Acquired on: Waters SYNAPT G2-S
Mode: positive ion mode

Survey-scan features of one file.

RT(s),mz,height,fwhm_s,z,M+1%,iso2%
8,199.996,4.0e2,9,-,-,-
8,420.885,3.0e2,11,-,-,-
8,164.931,2.4e2,8,-,-,-
8,105.954,1.9e2,10,-,-,-
9,338.235,3.5e2,11,-,-,-
9,183.193,2.3e2,9,-,-,-
10,190.954,2.4e2,8,-,-,-
10,157.007,2.2e2,8,-,-,-
13,429.238,4.8e2,11,-,-,-
13,496.267,3.5e2,9,-,-,-
13,315.156,3.5e2,7,-,-,-
13,189.001,2.8e2,6,-,-,-
13,206.893,2.4e2,8,-,-,-
14,250.119,8.0e2,11,-,-,-
14,290.866,3.1e2,7,-,-,-
14,386.181,2.7e2,11,-,-,-
14,452.740,2.5e2,9,-,-,-
14,229.235,2.4e2,9,-,-,-
15,250.161,6.2e2,9,-,-,-
15,138.993,3.2e2,10,-,-,-
15,570.367,2.2e2,11,-,-,-
16,293.106,4.4e2,10,-,-,-
16,317.051,2.6e2,8,-,-,-
16,91.054,2.5e2,10,-,-,-
16,271.188,1.9e2,5,-,-,-
16,229.052,1.7e2,5,-,-,-
17,231.065,4.3e2,5,-,-,-
18,130.008,7.1e2,11,-,-,-
18,227.175,4.9e2,12,-,-,-
18,281.052,2.7e2,9,-,-,-
20,311.102,4.0e3,7,-,-,-
22,113.964,1.9e4,10,-,-,-
22,131.974,6.7e3,13,-,-,-
22,237.563,4.0e3,10,-,-,-
22,133.927,3.8e3,13,-,-,-
22,72.937,3.2e3,13,-,-,-
22,237.358,2.8e3,8,-,-,-
22,128.951,2.8e3,13,-,-,-
22,298.474,2.2e3,9,-,-,-
22,116.972,1.8e3,13,-,-,-
